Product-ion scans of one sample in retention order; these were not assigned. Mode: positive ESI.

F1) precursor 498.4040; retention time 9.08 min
MZ = np.array([498.3996, 191.1064, 470.4029, 158.9660, 471.4129, 471.3816, 184.0720, 220.1119, 184.8860, 192.1096, 177.1315, 208.0628, 226.9466, 201.1550, 205.1243, 204.1009, 190.0970, 219.1057, 472.4255, 257.1696, 132.9887])
i = np.array([100, 66, 32, 13, 13, 11, 11, 10, 8, 8, 7, 6, 6, 6, 6, 6, 5, 4, 4, 4, 4])

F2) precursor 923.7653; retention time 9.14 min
MZ = np.array([923.7616, 921.7423, 641.5145, 642.5090, 321.2430, 921.9913, 135.1148, 625.5176, 319.2029, 639.4880, 919.6976, 339.2804, 601.5219, 920.7477, 671.5350, 379.2852, 642.4337, 921.4718, 318.2029, 317.1992, 641.4124, 351.2380])
i = np.array([100, 38, 22, 12, 10, 9, 8, 6, 6, 5, 5, 5, 5, 5, 5, 4, 4, 4, 4, 4, 4, 4])

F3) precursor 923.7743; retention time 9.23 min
MZ = np.array([923.7733, 641.5132, 921.7598, 321.2358, 642.4954, 922.0163, 603.5388, 317.2025, 920.7421, 625.5267, 322.2368, 921.6480, 639.5021, 641.4390, 919.7399, 265.2495, 109.1052, 637.4777, 337.2742, 319.1982, 371.1025, 351.2527])
i = np.array([100, 20, 18, 7, 7, 6, 6, 5, 5, 5, 4, 4, 4, 4, 4, 4, 4, 3, 3, 3, 3, 3])

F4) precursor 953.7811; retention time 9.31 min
MZ = np.array([953.7751, 351.2476, 379.2851, 951.7466, 671.5240, 897.6951, 897.7720, 293.1908, 672.4771, 888.5439, 951.6046, 299.0500, 176.0725, 700.5045, 167.0459, 897.7407, 261.2381, 118.0791, 596.9305, 872.6785, 671.4520, 950.7819])
i = np.array([100, 22, 16, 12, 12, 7, 7, 6, 5, 5, 5, 5, 5, 5, 5, 5, 4, 4, 4, 4, 4, 4])

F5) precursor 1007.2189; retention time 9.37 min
MZ = np.array([1005.2197, 1007.2251, 1005.0821, 264.2630, 432.0911, 430.0646, 361.0236, 150.0392, 431.0609, 357.0404, 359.0343, 1004.7855, 1004.8857, 468.8363, 598.3811, 564.9120, 870.7447])
i = np.array([100, 88, 9, 7, 6, 6, 5, 5, 5, 4, 4, 4, 4, 4, 4, 4, 4])

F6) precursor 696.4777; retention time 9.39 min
MZ = np.array([560.4971, 561.5037, 562.5062, 561.4098, 439.3001, 429.1982, 261.2104, 562.4430])
i = np.array([100, 53, 12, 10, 5, 5, 5, 5])

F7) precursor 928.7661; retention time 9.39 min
MZ = np.array([928.7621, 351.2502, 924.7682, 925.7651, 926.7748, 671.5270, 642.4885, 352.2575, 645.4965, 925.6499, 379.2681, 646.5143, 641.4896, 226.9382, 643.5020, 925.5602, 575.4838, 924.5906, 321.2259, 871.7104, 243.2165, 794.6382])
i = np.array([100, 65, 52, 43, 27, 18, 15, 14, 12, 12, 11, 10, 10, 9, 9, 9, 7, 7, 7, 7, 6, 6])

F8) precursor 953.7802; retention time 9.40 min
MZ = np.array([953.7710, 563.2226, 351.2481, 675.3490, 619.3007, 163.1147, 671.4869, 671.5289, 205.1273, 897.6978, 672.5335, 415.1878, 897.7615, 619.2513, 731.3851, 620.2923, 676.3688, 564.2247, 951.7655, 732.4120, 950.6756, 379.2773])
i = np.array([100, 31, 24, 24, 19, 19, 17, 16, 14, 12, 11, 11, 10, 10, 10, 9, 8, 8, 8, 8, 7, 7])

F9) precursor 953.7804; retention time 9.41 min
MZ = np.array([953.7842, 563.2191, 619.2952, 675.3529, 351.2435, 732.4135, 731.4272, 564.2350, 620.2879, 205.1239, 676.3219, 415.1690, 951.7484, 379.2744, 731.3186, 671.4117, 731.3678, 672.5226, 730.2775, 108.0518, 569.3131, 201.0958])
i = np.array([100, 49, 42, 36, 22, 20, 19, 19, 16, 16, 14, 14, 12, 11, 10, 10, 10, 10, 8, 8, 8, 8])

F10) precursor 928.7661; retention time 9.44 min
MZ = np.array([928.7712, 924.7718, 925.7783, 351.2462, 351.2208, 671.5240, 642.5312, 794.6151, 321.2401, 924.6531, 672.5303, 926.7521, 926.5853, 926.6859, 643.5054, 379.2918, 352.2507, 299.1332, 673.5292, 924.5805, 158.9619, 323.2198])
i = np.array([100, 83, 67, 38, 30, 24, 23, 18, 16, 14, 14, 12, 12, 11, 11, 10, 9, 8, 8, 7, 7, 6])

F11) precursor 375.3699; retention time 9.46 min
MZ = np.array([375.3710, 165.1418, 319.3042, 150.1158, 135.0906, 304.2703, 166.1413, 109.0692, 358.3434, 110.0893, 358.3118, 149.1058, 150.1900, 127.1210, 303.2576, 193.1714, 137.1182, 191.1539, 333.3589])
i = np.array([100, 20, 12, 8, 7, 4, 4, 3, 3, 3, 2, 2, 2, 2, 2, 2, 2, 2, 2])

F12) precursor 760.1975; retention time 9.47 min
MZ = np.array([355.0674, 299.0632, 223.0639, 225.0422, 356.0682, 300.0599, 373.0791, 359.0299, 224.0668, 371.1033, 357.0658, 285.0108, 429.0819, 266.9924, 281.0538, 226.0483, 297.0867, 372.1054, 303.0161, 447.1046, 355.0092, 227.0348])
i = np.array([100, 90, 82, 27, 26, 26, 25, 21, 18, 17, 17, 17, 16, 14, 13, 13, 12, 11, 11, 10, 9, 9])

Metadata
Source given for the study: animalia
Acquired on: maXis
Preparation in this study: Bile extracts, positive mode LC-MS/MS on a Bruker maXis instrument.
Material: bile
Method: positive mode LC-MS/MS, maXis
Title: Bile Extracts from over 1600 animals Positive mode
